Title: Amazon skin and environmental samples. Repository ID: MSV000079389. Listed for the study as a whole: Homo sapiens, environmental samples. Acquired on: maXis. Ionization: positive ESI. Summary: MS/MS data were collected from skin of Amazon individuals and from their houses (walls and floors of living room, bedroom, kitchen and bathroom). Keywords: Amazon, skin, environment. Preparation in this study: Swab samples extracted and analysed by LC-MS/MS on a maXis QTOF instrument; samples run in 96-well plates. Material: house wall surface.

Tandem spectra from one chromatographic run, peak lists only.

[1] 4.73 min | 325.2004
-----
81.0716: 35
99.0461: 56
123.0785: 61
137.0597: 59
141.0903: 46
145.0996: 34
149.1380: 35
151.0787: 39
153.0577: 34
153.0879: 100
155.1078: 44
163.0757: 47
167.1079: 65
191.1469: 39
193.1248: 39
195.1058: 45
203.1785: 47
209.0789: 46
219.0866: 34
289.1777: 98
291.1936: 59
307.1921: 50
308.1887: 57
309.1702: 36
323.1339: 38
323.1836: 86
323.2268: 39
325.1958: 88
-----

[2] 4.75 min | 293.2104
-----
89.0602: 35
111.0836: 31
119.0880: 33
123.0426: 49
123.0795: 57
125.0994: 49
131.0872: 33
133.0864: 30
137.0975: 29
149.1312: 43
155.1050: 46
163.1134: 49
165.1257: 65
182.0851: 33
183.0959: 62
189.0610: 37
189.1203: 30
193.1570: 32
223.1371: 30
235.1278: 53
247.1762: 34
259.1750: 31
263.0894: 30
275.1983: 74
276.1577: 33
276.1941: 36
277.1759: 56
293.2073: 100
-----

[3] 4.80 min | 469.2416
-----
81.0770: 15
99.0444: 37
151.1115: 26
163.0744: 16
163.1110: 20
167.1025: 18
183.1008: 24
203.1085: 16
225.1122: 29
237.1532: 23
245.1434: 29
249.1136: 16
249.1479: 16
249.1836: 19
267.1523: 16
281.1684: 22
285.2054: 17
294.1945: 17
433.2964: 23
435.3120: 21
449.2475: 23
451.2769: 28
451.2937: 21
451.3037: 23
453.3296: 18
467.2219: 54
467.2642: 38
469.2426: 100
-----

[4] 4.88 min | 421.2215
-----
93.0690: 30
121.1055: 16
133.0703: 16
135.1215: 16
137.1028: 17
147.0811: 15
165.0896: 26
171.1080: 15
193.0619: 21
211.0941: 42
232.9807: 16
233.1142: 17
261.1551: 17
311.3715: 16
323.2198: 19
359.2587: 18
360.2617: 21
361.2018: 19
363.2147: 16
385.2578: 18
390.8055: 17
401.2581: 19
403.2458: 15
403.2596: 18
405.2583: 19
406.2347: 17
419.1626: 21
419.2420: 100
-----

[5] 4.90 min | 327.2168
-----
99.0430: 41
107.0876: 40
109.1020: 39
119.0877: 39
121.1028: 44
125.0942: 58
137.0961: 53
155.1023: 41
155.1262: 59
163.1151: 48
183.1222: 40
189.1142: 48
194.0992: 41
205.1205: 41
207.1299: 50
263.2044: 58
273.1833: 76
279.2266: 38
291.1976: 63
293.2094: 65
307.1858: 63
308.1938: 69
309.2027: 77
309.2413: 38
311.2185: 57
325.1445: 53
325.2002: 55
327.2128: 100
-----

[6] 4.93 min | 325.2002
-----
81.0429: 30
109.1008: 29
114.0936: 27
125.0952: 34
127.0377: 26
130.0716: 27
131.0825: 40
138.1282: 48
139.1159: 27
147.1262: 29
149.0938: 28
161.0941: 32
174.1042: 28
178.0859: 26
181.0509: 37
205.1173: 35
207.1020: 28
231.0757: 26
259.1026: 29
261.1836: 33
290.1810: 28
291.1948: 32
299.1317: 36
306.2135: 30
307.1885: 50
309.2037: 58
323.1842: 30
325.1955: 100
-----

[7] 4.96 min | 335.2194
-----
93.0694: 10
95.0471: 7
101.0619: 8
135.0813: 7
148.0673: 7
164.1195: 7
176.0966: 11
191.1056: 7
204.0900: 7
205.1621: 10
210.0660: 7
220.2156: 7
221.1548: 11
246.1115: 7
267.1062: 7
270.1298: 7
271.2032: 7
273.0850: 7
273.1811: 10
280.2351: 8
281.1664: 8
298.2044: 8
317.2114: 7
318.2160: 10
319.1544: 7
333.1281: 7
333.2028: 14
335.2165: 100
-----

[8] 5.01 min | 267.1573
-----
99.0456: 14
99.0783: 8
107.0889: 8
108.0869: 8
109.0709: 8
113.0619: 8
117.0730: 8
121.0980: 8
123.0481: 8
129.0941: 8
135.1153: 17
145.0997: 12
149.0948: 11
157.1008: 14
161.1306: 16
167.1077: 11
172.1070: 10
175.0641: 8
184.0719: 13
185.0831: 8
205.2077: 11
206.1229: 8
209.0588: 8
232.1076: 9
249.1463: 10
249.1882: 10
251.2016: 12
267.1569: 100
-----

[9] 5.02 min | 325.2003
-----
93.0720: 32
95.0833: 41
99.0813: 60
107.0868: 46
123.0800: 38
137.0985: 63
153.0907: 55
155.1048: 37
164.1061: 36
165.0918: 49
169.0842: 75
171.1008: 40
205.1220: 58
209.1168: 42
215.1765: 33
261.1882: 39
262.1876: 34
263.1944: 33
273.1877: 80
279.1966: 58
289.1809: 78
291.1993: 78
306.9218: 33
307.1910: 83
308.1952: 52
309.2038: 100
323.1811: 66
323.2174: 36
-----

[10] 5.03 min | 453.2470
-----
125.0942: 10
133.0926: 10
141.0903: 12
159.1156: 20
161.0944: 12
175.0746: 14
177.1244: 9
181.1192: 13
191.1084: 9
193.1189: 10
209.1235: 10
227.1344: 13
233.1165: 13
248.1300: 11
285.1835: 16
301.2159: 11
317.6666: 9
321.2355: 10
417.2498: 13
433.2544: 13
434.2321: 9
435.2613: 9
435.3252: 13
437.2145: 9
437.2859: 9
450.2750: 12
451.2667: 55
453.2498: 100
-----

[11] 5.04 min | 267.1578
-----
81.0715: 11
93.0685: 8
111.1192: 8
113.0943: 12
115.0043: 8
123.0454: 8
131.0872: 8
162.1365: 9
176.0835: 8
179.1435: 9
182.0958: 8
186.1149: 8
189.1259: 8
194.0963: 8
194.1268: 9
203.1114: 8
209.1196: 14
218.1183: 8
222.1493: 8
244.0885: 8
248.1417: 8
249.1472: 22
249.1865: 19
251.1689: 23
251.2028: 21
257.1068: 10
265.1895: 8
267.1570: 100
-----

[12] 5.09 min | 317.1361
-----
88.0462: 4
90.0912: 4
97.0318: 4
109.0999: 5
115.0832: 5
125.0597: 7
125.0962: 6
155.1065: 5
183.1422: 5
189.1082: 4
193.0977: 4
197.1967: 4
205.1364: 4
251.2024: 6
255.1246: 4
265.2152: 6
273.2214: 5
279.1982: 6
281.2090: 4
296.1754: 4
297.2130: 5
299.1354: 4
299.2219: 11
309.7023: 5
310.1167: 5
314.6881: 4
315.2097: 5
317.1365: 100
-----

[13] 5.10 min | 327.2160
-----
99.0811: 98
109.1011: 89
131.0871: 46
137.0945: 51
139.1124: 90
143.1069: 59
153.0949: 69
157.1057: 50
164.0838: 44
165.0887: 46
167.1487: 60
173.1360: 44
181.1225: 54
191.1056: 66
193.1236: 47
195.1030: 63
265.2148: 55
274.1866: 47
285.2762: 45
289.1825: 49
291.1938: 75
292.2039: 47
293.2097: 74
307.1949: 65
309.2112: 100
325.1939: 51
325.2362: 47
327.2122: 64
-----

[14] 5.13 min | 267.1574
-----
85.1017: 8
93.0703: 14
97.0670: 8
97.0984: 8
105.0719: 9
107.0846: 13
113.0977: 14
142.1192: 10
149.1348: 12
167.1086: 9
171.1172: 12
175.0875: 10
181.0857: 8
184.0727: 8
186.1012: 9
197.0710: 9
207.1343: 9
213.1253: 10
223.1171: 10
225.1309: 8
233.1789: 14
248.1145: 10
249.1477: 16
249.1826: 25
251.1627: 11
251.2007: 20
265.1633: 8
267.1581: 100
-----

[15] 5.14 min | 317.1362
-----
87.0436: 6
95.0509: 8
95.0873: 8
109.0990: 7
123.1182: 8
131.0849: 6
135.1217: 8
138.1423: 8
155.1055: 15
165.0898: 7
165.1278: 8
173.1181: 14
193.1198: 9
207.1042: 13
221.1932: 10
227.1820: 7
255.2231: 7
263.2337: 12
268.1469: 7
279.2378: 10
280.2372: 8
281.2127: 7
297.2039: 10
297.2597: 7
299.2252: 10
306.6989: 7
315.2354: 8
317.1363: 100
-----

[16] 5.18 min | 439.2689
-----
107.0836: 26
119.0850: 28
123.0763: 23
124.0863: 22
125.0620: 26
125.0951: 27
151.1165: 26
153.0926: 24
155.1073: 22
163.0361: 30
164.0406: 25
173.1010: 19
183.1436: 20
195.1073: 22
209.1194: 23
227.1276: 46
239.1303: 23
268.1796: 21
277.1817: 24
277.2204: 20
278.1778: 19
311.1892: 21
367.2267: 28
403.2452: 21
419.2806: 38
421.2597: 20
437.3352: 20
439.2673: 100
-----

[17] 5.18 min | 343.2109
-----
95.0829: 55
105.0700: 64
135.1197: 48
145.1045: 52
153.0916: 66
155.1072: 52
173.0969: 43
175.1225: 42
176.1548: 42
183.1346: 51
211.1336: 71
217.1480: 63
225.1144: 57
226.2173: 57
240.2248: 49
251.0041: 48
263.1657: 49
267.1918: 64
291.2291: 45
298.1943: 43
323.2507: 64
324.2112: 53
324.6510: 44
326.2101: 58
341.1693: 43
341.1940: 57
341.2699: 76
343.2103: 100
-----

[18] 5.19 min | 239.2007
-----
81.0716: 66
97.1011: 57
99.0455: 32
111.1171: 54
117.0708: 29
123.0806: 32
127.0736: 29
131.0848: 31
137.1314: 41
147.1146: 59
153.0998: 33
161.0977: 40
161.1279: 30
166.1196: 30
176.0781: 36
178.1256: 71
179.1780: 29
181.1246: 39
193.1946: 38
203.1769: 59
209.0931: 32
211.2019: 53
217.1317: 29
221.1932: 52
223.1280: 30
223.1726: 52
228.1057: 36
239.2025: 100
-----

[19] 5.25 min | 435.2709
-----
109.0998: 7
111.0772: 4
111.0939: 4
126.0939: 4
134.0712: 5
143.0925: 5
174.0736: 4
176.1017: 4
178.1257: 5
184.0781: 4
225.1428: 5
247.1394: 4
275.0990: 4
279.1253: 7
290.1669: 4
294.1772: 4
301.1362: 5
305.1767: 5
391.2648: 6
404.2172: 4
417.2204: 5
417.2637: 5
418.2527: 5
419.2369: 7
419.2890: 4
433.2543: 21
433.3077: 5
435.2702: 100
-----

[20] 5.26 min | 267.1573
-----
95.0466: 14
97.0690: 10
111.1191: 10
113.0999: 12
121.0621: 10
123.1137: 10
127.1117: 9
133.0932: 11
151.1094: 9
173.0653: 11
183.0950: 10
195.1029: 12
205.1165: 17
205.1897: 10
206.1541: 10
209.1947: 10
223.0567: 10
223.1344: 9
223.1726: 17
238.2117: 14
249.1489: 16
249.1827: 14
250.1479: 10
251.1278: 10
251.1965: 12
255.1277: 10
265.1429: 13
267.1566: 100
-----

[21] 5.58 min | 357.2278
-----
93.0725: 19
111.0802: 35
114.0900: 23
119.0841: 17
127.1138: 26
128.1178: 16
131.0848: 16
135.0821: 16
152.1224: 16
157.0823: 22
163.1124: 27
165.1295: 17
172.1277: 16
177.0634: 25
181.0938: 30
213.1108: 32
239.1319: 18
252.1137: 17
286.1047: 16
293.1553: 16
295.2310: 16
321.1712: 16
323.2555: 25
338.2733: 19
340.2880: 26
341.2311: 16
355.2846: 16
357.2281: 100
-----

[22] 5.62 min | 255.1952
-----
81.0680: 27
97.0651: 37
99.0808: 67
111.1201: 28
113.0618: 27
117.0901: 30
123.1247: 26
127.1140: 30
137.0602: 33
141.0953: 54
141.1327: 27
160.0547: 33
163.1480: 30
181.0536: 25
183.1434: 29
191.1779: 50
199.1557: 27
209.0701: 32
209.1925: 36
213.1254: 26
219.1695: 24
236.2081: 25
237.1834: 68
238.1615: 28
238.1863: 25
239.1649: 27
247.0823: 33
255.1990: 100
-----

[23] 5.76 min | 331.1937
-----
81.0699: 34
83.0834: 31
105.0700: 33
129.0535: 36
139.0739: 29
151.0966: 51
154.1274: 38
156.0734: 58
159.0178: 29
171.0159: 31
199.9674: 29
203.1822: 34
207.1574: 34
219.2049: 37
237.2237: 43
238.2233: 30
256.2341: 34
271.1830: 32
289.1550: 33
291.1677: 35
295.2227: 64
313.1824: 56
314.1950: 34
315.1857: 40
315.2241: 30
329.2393: 30
329.3620: 46
331.1903: 100
-----

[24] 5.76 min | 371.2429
-----
93.0704: 12
107.0498: 11
113.1126: 11
121.1050: 11
125.0958: 22
126.1026: 12
127.1142: 11
136.1193: 12
153.0939: 17
171.0991: 27
183.1194: 11
189.1106: 20
197.1198: 11
211.1104: 12
213.1196: 11
227.1243: 16
235.1340: 12
267.1485: 11
277.2183: 17
283.1534: 14
292.6996: 12
295.2176: 13
351.2564: 25
351.2926: 22
353.2674: 13
353.3222: 12
369.2283: 19
371.2459: 100
-----

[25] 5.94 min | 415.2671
-----
89.0583: 9
95.0848: 18
105.0700: 16
107.0841: 14
127.0752: 9
129.0873: 9
132.0883: 10
133.1024: 16
155.1063: 9
171.1407: 9
187.0231: 13
227.1272: 9
231.0639: 10
232.0682: 10
269.1479: 11
269.2092: 13
273.1606: 9
283.1601: 9
287.2021: 10
296.1345: 9
299.2696: 10
319.2857: 10
334.7652: 10
396.3189: 18
397.3242: 9
399.2988: 11
413.2602: 18
415.2668: 100
-----

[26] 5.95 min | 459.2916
-----
89.0583: 9
99.0831: 9
125.1026: 10
127.1129: 11
145.1015: 13
171.1053: 9
181.1233: 12
183.1167: 10
185.1228: 10
189.1237: 9
193.1602: 11
213.1650: 11
227.1011: 10
319.2822: 9
349.2831: 9
368.2978: 9
403.3668: 9
421.2903: 9
422.2922: 14
441.3042: 10
441.3356: 9
443.2742: 9
443.3188: 13
443.3571: 13
457.2896: 15
457.3305: 14
457.3740: 16
459.2948: 100
-----

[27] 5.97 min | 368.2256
-----
91.0528: 13
109.0999: 6
119.0842: 7
121.0991: 7
125.0973: 5
151.1115: 10
171.0119: 7
183.1382: 9
199.0448: 9
207.1373: 6
209.1149: 5
249.1774: 7
277.2163: 10
303.1996: 5
309.1927: 6
327.1986: 60
328.2026: 17
345.2097: 100
346.2144: 24
347.2132: 8
348.2724: 6
349.2434: 6
350.3045: 5
351.2490: 14
351.2929: 8
352.2264: 5
352.2589: 8
366.2304: 6
-----

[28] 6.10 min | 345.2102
-----
85.1052: 32
91.0535: 22
93.0714: 22
99.0832: 21
118.0776: 23
123.0831: 22
135.1157: 22
149.0973: 33
153.0582: 29
155.1078: 21
161.1281: 22
181.1214: 21
191.0728: 21
200.2037: 24
215.0716: 21
225.1133: 29
228.1030: 31
238.1188: 21
273.2604: 22
287.1281: 21
287.1652: 21
307.2355: 25
307.2668: 37
327.2005: 65
328.1987: 64
328.3329: 24
343.2442: 39
345.2086: 100
-----

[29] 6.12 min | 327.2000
-----
81.0692: 30
85.1026: 38
91.0545: 42
98.9846: 78
121.1059: 23
133.0971: 31
155.0493: 34
167.0858: 24
171.0122: 61
173.1098: 24
174.1419: 23
185.0270: 55
199.0415: 25
205.1250: 26
207.1830: 32
211.1123: 38
223.0781: 32
224.0799: 47
251.0733: 56
251.1976: 30
267.1727: 51
279.1018: 33
291.2379: 28
293.2117: 31
307.2643: 60
308.2667: 49
325.2738: 64
327.2018: 100
-----

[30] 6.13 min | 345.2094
-----
85.1033: 25
93.0704: 26
97.1045: 26
105.0394: 25
105.0679: 30
107.0708: 26
109.1040: 39
111.1213: 27
119.0863: 28
123.1159: 41
148.1229: 26
151.1139: 30
153.0949: 34
161.0851: 32
177.1666: 29
185.0289: 39
191.0589: 28
197.0990: 26
199.0389: 27
199.0968: 26
217.1545: 24
301.1606: 25
307.2596: 34
309.1897: 29
327.2043: 57
327.2620: 63
328.2042: 36
345.2100: 100
-----

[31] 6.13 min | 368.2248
-----
91.0544: 28
95.0873: 14
105.0723: 9
107.0839: 9
121.0993: 9
123.0835: 9
133.1069: 9
135.0752: 14
141.0926: 9
161.1371: 17
171.0117: 10
185.0350: 14
193.1225: 11
199.0459: 23
219.0606: 9
277.2163: 11
278.2207: 12
309.1906: 12
327.1997: 100
328.2030: 19
333.2829: 13
345.2105: 100
346.2124: 11
349.2870: 9
350.2740: 10
351.2585: 21
351.2954: 11
353.2997: 12
-----

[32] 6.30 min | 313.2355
-----
88.0480: 5
95.0485: 5
97.0671: 5
98.9822: 6
99.0781: 6
107.0806: 5
109.1029: 5
111.1212: 5
113.0956: 5
123.1129: 5
127.1118: 6
135.1191: 6
155.1062: 9
161.1380: 6
163.1523: 5
171.1146: 5
189.1156: 6
206.0828: 5
206.1970: 6
211.1622: 5
237.2223: 9
261.2288: 6
276.2148: 8
277.2187: 13
295.2315: 5
297.2399: 6
311.1468: 5
313.2352: 100
-----

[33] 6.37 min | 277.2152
-----
81.0680: 14
85.0978: 14
93.0685: 21
95.0846: 27
109.0625: 13
111.1153: 13
119.0862: 12
123.1163: 14
125.0648: 17
133.1070: 15
137.1365: 13
149.0923: 12
157.1007: 13
159.1214: 16
167.0742: 13
177.0979: 13
179.1064: 14
179.1461: 20
190.0791: 13
201.1248: 13
205.0824: 13
221.1208: 26
235.1655: 33
243.1576: 14
243.2122: 18
259.2021: 14
261.2304: 17
277.2188: 100
-----

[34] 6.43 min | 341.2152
-----
91.0537: 46
105.0333: 58
107.0506: 28
107.0841: 27
109.1027: 52
111.0396: 30
137.0975: 28
141.1233: 31
144.1123: 25
153.0900: 36
163.0744: 65
165.0989: 30
167.1050: 30
169.0897: 29
171.0089: 32
184.0728: 26
247.2105: 31
298.2772: 54
305.2496: 47
319.6873: 29
321.2404: 35
321.2826: 78
322.2832: 36
323.2542: 63
324.2637: 29
339.2441: 35
339.2900: 66
341.2177: 100
-----

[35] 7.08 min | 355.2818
-----
77.0383: 4
95.0841: 8
104.0738: 6
113.0978: 4
133.1024: 8
136.1203: 5
153.0900: 5
164.1083: 7
197.1939: 5
199.0772: 5
200.1192: 4
205.1678: 5
211.2085: 5
229.1970: 4
246.2394: 4
263.2118: 4
281.2464: 5
296.3055: 4
319.2647: 7
331.3096: 8
332.3035: 4
336.3346: 4
337.2655: 6
338.2880: 5
344.7133: 5
353.3098: 4
353.3495: 4
355.2816: 100
-----

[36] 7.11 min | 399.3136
-----
95.0892: 9
98.9822: 6
109.1026: 6
125.1293: 5
131.0826: 6
132.0312: 5
153.0886: 12
158.0241: 6
165.1245: 5
166.0044: 5
167.1154: 6
169.0303: 6
172.1240: 5
177.1667: 5
181.1206: 5
187.1360: 6
189.1694: 11
191.1789: 12
205.1251: 6
253.2279: 6
257.2106: 6
343.2975: 5
365.3413: 5
381.3291: 13
389.7214: 6
397.2799: 7
397.3276: 6
399.3095: 100
-----

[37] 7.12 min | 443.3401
-----
83.0870: 9
113.0978: 8
161.1432: 8
166.1709: 8
171.1032: 10
175.1525: 12
177.1269: 10
187.1004: 11
189.1156: 11
189.1643: 17
191.1788: 13
192.1486: 8
219.1814: 8
237.2268: 8
263.2280: 9
275.1982: 13
285.2266: 14
299.2008: 12
299.2543: 9
304.2736: 8
401.3410: 11
423.3557: 9
425.3345: 11
427.3194: 9
427.3513: 15
441.3331: 23
441.4462: 10
443.3380: 100
-----

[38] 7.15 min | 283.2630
-----
81.0735: 38
95.0842: 59
97.1008: 44
98.1041: 59
105.0700: 41
107.0806: 41
115.0705: 38
121.1018: 39
123.1180: 49
127.1522: 52
129.0896: 34
135.1175: 41
142.1668: 54
149.1332: 94
153.1286: 34
167.1437: 41
175.0404: 37
178.1127: 36
187.0872: 42
199.1727: 54
207.2089: 37
246.2239: 34
247.2425: 69
264.2483: 55
265.1335: 39
265.1572: 41
265.2517: 100
274.1769: 36
-----

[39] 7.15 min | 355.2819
-----
89.1071: 8
107.0745: 7
109.0646: 7
109.1012: 10
121.1009: 15
127.1141: 6
139.1138: 9
148.0843: 6
165.1297: 6
179.1037: 6
183.0987: 11
184.1053: 6
200.1503: 6
233.2357: 6
239.0522: 6
243.1240: 6
249.2717: 6
256.2056: 6
265.1119: 7
278.0949: 6
293.1284: 6
295.2253: 6
313.1596: 6
313.2793: 6
332.3028: 9
338.2908: 6
353.2192: 8
355.2833: 100
-----

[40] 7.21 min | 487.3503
-----
97.0672: 12
163.1482: 13
165.0735: 11
172.1045: 11
191.1415: 11
217.1568: 16
218.1620: 11
229.1557: 11
237.1474: 11
245.1599: 11
245.2283: 11
276.1359: 11
299.1917: 13
339.2690: 12
364.0906: 11
441.3359: 22
467.3137: 24
469.3273: 30
469.4004: 12
470.3313: 13
471.3168: 12
471.3456: 21
472.3358: 12
484.3424: 13
484.3757: 19
485.3300: 37
485.3797: 12
487.3538: 100
-----

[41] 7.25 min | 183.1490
-----
99.9657: 13
100.0413: 19
105.0327: 12
106.0402: 15
109.1041: 18
116.1306: 6
117.9794: 19
123.0829: 13
124.9959: 17
125.0612: 35
140.9794: 10
141.1612: 10
143.9525: 13
155.0791: 26
156.1393: 100
157.1405: 17
161.9619: 16
165.0903: 25
166.2018: 16
169.1570: 16
170.0580: 14
183.1476: 95
-----

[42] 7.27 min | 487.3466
-----
97.0984: 8
163.1480: 11
175.1125: 10
179.1116: 6
189.1129: 8
189.1648: 7
197.1381: 7
217.1555: 10
285.1910: 11
297.1856: 6
299.1986: 6
303.1926: 8
331.1880: 9
350.2199: 7
351.2899: 7
381.3142: 10
423.3261: 25
424.3302: 9
439.3153: 10
441.3357: 8
449.3199: 8
451.3199: 7
469.3300: 100
470.3320: 48
471.3331: 16
484.3699: 10
485.3252: 33
485.3864: 14
-----

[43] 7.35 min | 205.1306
-----
81.9079: 2
119.0906: 19
121.0970: 12
123.0607: 20
134.0949: 9
144.1050: 12
146.1094: 5
149.0291: 10
162.0680: 12
178.1310: 4
188.0807: 11
189.1100: 10
191.1027: 13
194.1211: 19
195.1417: 17
205.1313: 100
-----

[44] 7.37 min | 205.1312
-----
95.0524: 9
104.0291: 10
117.9586: 14
119.0819: 5
122.0615: 10
130.0852: 9
144.0668: 10
146.0902: 7
147.1156: 13
148.0914: 4
150.0258: 8
157.9789: 7
165.0656: 10
181.0509: 3
187.0923: 6
205.1332: 100
-----

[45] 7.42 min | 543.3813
-----
89.0620: 16
95.0853: 19
101.0938: 16
117.0893: 45
157.1031: 24
175.0955: 18
175.1290: 39
186.1257: 38
215.1427: 25
216.1456: 15
218.1024: 15
227.1286: 37
231.1241: 22
237.2235: 16
244.1703: 15
245.1403: 16
246.1440: 20
302.2107: 15
331.2191: 24
349.7660: 17
389.2477: 47
401.2834: 15
447.2904: 35
505.3331: 29
523.3569: 18
524.3446: 18
540.4062: 18
541.3693: 100
-----

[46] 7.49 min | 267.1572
-----
97.1023: 8
98.9842: 8
99.0455: 6
99.1148: 10
107.0867: 8
123.0409: 7
125.1337: 8
126.1319: 7
147.1109: 6
151.1114: 9
155.0517: 10
165.0708: 6
167.0999: 8
172.0984: 14
173.0967: 11
179.1514: 9
180.1453: 8
186.1116: 8
192.1100: 6
209.1104: 7
221.1517: 7
223.1043: 9
231.1423: 5
231.2118: 5
249.1422: 13
250.1542: 9
251.2527: 8
267.1576: 100
-----

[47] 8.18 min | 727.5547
-----
83.0870: 11
85.0978: 13
89.0608: 11
133.0861: 54
136.1169: 11
161.1229: 11
175.0928: 12
175.1507: 11
177.1114: 23
205.1460: 17
221.1382: 25
229.1187: 13
265.1601: 18
269.2787: 15
309.1881: 22
313.3064: 11
314.3156: 11
353.2136: 14
357.3327: 14
371.2382: 14
401.3565: 14
503.3046: 14
661.4866: 24
683.5251: 13
724.4926: 20
725.0128: 12
725.4922: 18
727.5557: 100
-----

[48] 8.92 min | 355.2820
-----
77.0034: 3
153.0901: 3
196.1290: 2
199.0633: 2
202.2284: 1
234.2173: 2
275.1620: 1
295.1740: 2
303.3035: 2
310.3445: 3
312.1648: 3
315.1716: 2
321.1679: 2
331.2969: 2
334.0345: 3
336.1816: 2
336.2764: 2
337.1665: 3
338.3404: 2
339.2175: 2
353.1317: 2
353.1813: 3
353.2142: 1
353.2737: 4
353.3521: 3
355.2826: 100
-----

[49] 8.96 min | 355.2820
-----
85.0997: 3
145.1069: 3
173.0812: 3
177.0953: 2
199.1053: 2
211.1508: 2
220.9952: 3
222.0871: 2
228.1479: 3
248.1336: 3
251.1584: 2
267.1615: 3
269.2321: 2
302.1620: 4
310.1904: 2
310.3200: 3
311.2137: 2
313.1420: 2
314.1912: 3
321.2356: 2
327.1919: 3
338.3401: 5
339.1516: 2
339.2125: 2
340.1335: 2
353.1910: 2
353.2626: 3
355.2812: 100
-----

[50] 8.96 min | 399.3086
-----
93.0685: 2
109.1041: 3
129.0557: 3
147.0652: 2
154.9256: 2
163.0745: 2
164.1526: 2
167.0692: 2
183.1032: 3
189.0993: 3
193.2001: 2
197.1019: 2
199.0737: 4
204.1156: 3
227.1821: 2
233.1932: 2
239.2367: 2
273.1443: 2
299.1602: 5
329.1114: 3
380.3019: 2
381.3322: 2
382.3549: 2
391.2457: 2
397.2927: 2
397.3309: 3
397.3763: 2
399.3080: 100
-----

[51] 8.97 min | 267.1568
-----
87.0492: 5
98.9803: 3
101.0559: 2
124.0841: 6
152.0465: 3
155.0469: 3
165.0990: 1
172.0975: 10
173.0995: 3
175.1114: 2
183.1382: 3
186.1138: 7
187.0980: 6
191.1030: 2
200.1249: 4
207.1317: 3
209.1250: 3
210.0718: 2
211.1133: 4
224.1003: 2
231.0548: 2
249.1440: 3
250.1449: 4
251.0387: 3
251.1962: 4
254.1065: 3
265.1461: 5
267.1573: 100
-----
